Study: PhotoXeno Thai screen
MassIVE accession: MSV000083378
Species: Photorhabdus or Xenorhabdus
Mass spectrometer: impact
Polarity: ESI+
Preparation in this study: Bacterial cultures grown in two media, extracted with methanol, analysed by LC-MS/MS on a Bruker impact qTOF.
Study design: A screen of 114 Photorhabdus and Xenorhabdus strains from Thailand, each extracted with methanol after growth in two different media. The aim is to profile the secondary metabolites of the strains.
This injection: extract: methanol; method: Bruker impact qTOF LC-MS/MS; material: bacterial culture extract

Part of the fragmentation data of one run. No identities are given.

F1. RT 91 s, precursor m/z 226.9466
Big peaks [>40%]: 158.965 | Mid-size peaks [10-40%]: 108.986,121.086,125.070,128.080,138.056,139.058,144.044,159.101,181.104,188.092,197.114,213.121,214.107 | Small peaks [<10%]: 140.035,148.858,188.130,211.124

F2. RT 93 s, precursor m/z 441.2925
Big peaks [>40%]: 441.297 | Mid-size peaks [10-40%]: 236.033 | Small peaks [<10%]: 100.073,114.090,128.106,142.088,158.962,175.035,226.949,233.035,237.039,238.024,307.071,315.159,327.090,352.105,377.215,439.279

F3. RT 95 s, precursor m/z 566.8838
Big peaks [>40%]: 158.964,226.952 | Mid-size peaks [10-40%]: 175.035,291.976,362.926 | Small peaks [<10%]: 156.003,227.076,227.955,236.033,249.060,430.912

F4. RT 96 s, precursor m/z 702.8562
Big peaks [>40%]: 158.964,226.951 | Mid-size peaks [10-40%]: 156.003,175.035,204.060,236.033,291.979,294.938,362.927 | Small peaks [<10%]: 176.036,227.952,245.971,249.062,292.980,311.007,313.961,430.914,430.972

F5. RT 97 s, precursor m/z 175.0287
Big peaks [>40%]: 101.002 | Mid-size peaks [10-40%]: 128.060,128.142,132.080,133.088 | Small peaks [<10%]: 95.019,109.073,115.060,129.043,129.068,130.064,131.078,133.039,142.066,143.073,144.041,148.111,156.070

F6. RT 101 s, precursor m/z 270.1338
Big peaks [>40%]: 163.086 | Mid-size peaks [10-40%]: 107.059,135.091 | Small peaks [<10%]: 164.090

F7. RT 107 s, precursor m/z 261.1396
Big peaks [>40%]: 130.049,132.101,198.112 | Mid-size peaks [10-40%]: 102.054,104.052,122.095,142.050,152.107,170.119,182.096,199.115,244.118 | Small peaks [<10%]: 114.055,126.103,131.052,133.105,152.069,245.120

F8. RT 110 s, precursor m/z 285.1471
Big peaks [>40%]: 134.096,238.166 | Mid-size peaks [10-40%]: 97.076,98.058,103.053,104.051,120.080,128.105,133.030,160.080,191.086,192.092,193.095,210.123,220.088,234.125,242.129,273.168

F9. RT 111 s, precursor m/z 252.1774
Big peaks [>40%]: 134.955,175.035,193.134 | Mid-size peaks [10-40%]: 102.928,103.051,112.035,119.056,120.079,126.949,135.097,149.070,153.102,158.096,162.101,163.086,164.094,203.082,222.150

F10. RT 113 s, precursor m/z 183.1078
Big peaks [>40%]: 120.080,122.096 | Mid-size peaks [10-40%]: 124.039 | Small peaks [<10%]: 103.053,105.068,118.064,123.098,147.091

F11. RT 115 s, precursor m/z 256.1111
Big peaks [>40%]: 96.080,102.928,106.063,108.080,110.060,122.094,124.074,126.103,130.049,138.067,154.098,167.071,170.097,181.089,182.098,188.149,211.144,256.113

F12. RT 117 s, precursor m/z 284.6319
Big peaks [>40%]: 160.079,220.088 | Mid-size peaks [10-40%]: 120.079,129.101,133.032,158.093,161.081,162.095,192.093,203.085,205.100,221.092,235.111,242.128 | Small peaks [<10%]: 131.047,134.028,152.070,211.144

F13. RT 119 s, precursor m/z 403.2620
Big peaks [>40%]: 99.090,128.106,367.245,385.256 | Mid-size peaks [10-40%]: 100.074,134.977,141.112,142.097,153.102,156.102,170.129,195.123,227.140,325.224,386.259,403.266 | Small peaks [<10%]: 98.083,368.247

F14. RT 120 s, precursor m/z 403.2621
Big peaks [>40%]: 99.090,128.106,156.101,367.246,385.256 | Mid-size peaks [10-40%]: 100.074,141.113,142.096,153.101,170.128,195.123,227.138,325.223,368.251,386.257,403.266 | Small peaks [<10%]: 98.082,213.134

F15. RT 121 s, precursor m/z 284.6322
Big peaks [>40%]: 160.080,192.094,220.088 | Mid-size peaks [10-40%]: 104.051,120.080,133.031,161.080,190.077,193.099,203.084,205.102,211.144,221.092,235.111,242.129 | Small peaks [<10%]: 105.032,158.093,238.196

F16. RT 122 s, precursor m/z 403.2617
Big peaks [>40%]: 99.091,128.106,156.101,367.245,385.256 | Mid-size peaks [10-40%]: 100.075,142.097,153.101,170.128,195.124,325.224,368.246,386.259,403.266 | Small peaks [<10%]: 98.081,129.109,213.135,326.226

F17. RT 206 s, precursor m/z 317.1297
Big peaks [>40%]: 104.051,112.086,128.106,133.032,162.974,179.079,221.116,234.106 | Mid-size peaks [10-40%]: 108.079,120.080,129.100,136.075,138.063,158.979,191.120,202.095,304.078,315.142

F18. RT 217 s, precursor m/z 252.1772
Big peaks [>40%]: 193.134 | Mid-size peaks [10-40%]: 149.070,150.078,151.086 | Small peaks [<10%]: 95.060,121.075,122.083,123.054,123.091,165.139,177.102,194.137

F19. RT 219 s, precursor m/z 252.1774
Big peaks [>40%]: 193.133 | Mid-size peaks [10-40%]: 122.083,150.079,151.086,194.136 | Small peaks [<10%]: 121.075,123.055,123.091,149.070,177.102

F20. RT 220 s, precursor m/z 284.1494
Big peaks [>40%]: 177.102 | Mid-size peaks [10-40%]: 149.107,178.105,192.093,220.089 | Small peaks [<10%]: 107.060,120.080,191.086,193.097,203.086,236.150,267.127

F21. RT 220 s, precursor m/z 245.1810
Big peaks [>40%]: 128.106 | Mid-size peaks [10-40%]: 120.080,154.072 | Small peaks [<10%]: 98.058,99.090,103.054,114.090,129.108,132.101,156.102,157.041

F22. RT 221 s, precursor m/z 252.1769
Big peaks [>40%]: 193.134 | Mid-size peaks [10-40%]: 150.078,151.086 | Small peaks [<10%]: 121.075,122.083,123.090,149.070,177.102,194.136

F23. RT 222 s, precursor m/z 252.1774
Big peaks [>40%]: 193.134 | Mid-size peaks [10-40%]: 121.075,149.070,150.078,151.086 | Small peaks [<10%]: 122.083,123.055,123.090,177.103,194.136

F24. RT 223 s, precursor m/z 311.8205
Big peaks [>40%]: 104.052,133.031,150.057,169.134,249.129,308.155,309.094 | Mid-size peaks [10-40%]: 129.102,131.083,136.973,189.123,212.127,234.120,263.086,270.140,292.146,298.174,310.096

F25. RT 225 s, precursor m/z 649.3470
Big peaks [>40%]: 640.839,641.338 | Mid-size peaks [10-40%]: 227.139,298.177,618.844,619.339,641.841,642.340,649.352 | Small peaks [<10%]: 133.060,199.144,525.281,527.775,528.276,575.311,619.839,632.327,632.828

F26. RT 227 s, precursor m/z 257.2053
Big peaks [>40%]: 114.090,142.086 | Mid-size peaks [10-40%]: 185.165,188.176,213.160 | Small peaks [<10%]: 115.093,194.137

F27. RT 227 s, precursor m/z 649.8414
Big peaks [>40%]: 640.840,641.337,641.836 | Mid-size peaks [10-40%]: 133.061,227.139,298.176,618.847,619.341,619.841,642.338,649.851 | Small peaks [<10%]: 101.070,199.142,228.143,575.309,632.326,632.823,642.833

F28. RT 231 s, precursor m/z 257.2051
Big peaks [>40%]: 114.090,142.086 | Mid-size peaks [10-40%]: 188.175,213.160 | Small peaks [<10%]: 115.092,130.065,143.088,185.165,194.137

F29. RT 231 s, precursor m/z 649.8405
Big peaks [>40%]: 640.839,641.336,641.835 | Mid-size peaks [10-40%]: 227.139,298.176,618.845,619.340,619.840,642.338,649.848 | Small peaks [<10%]: 101.070,133.060,199.144,200.103,528.265,575.306,632.324,632.825

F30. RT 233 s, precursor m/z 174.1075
Big peaks [>40%]: 98.095,108.080,115.053,128.061,128.105,129.068,132.103 | Mid-size peaks [10-40%]: 97.992,101.001,103.051,106.998,110.096,116.004,120.078,126.044,127.057,130.064,139.131
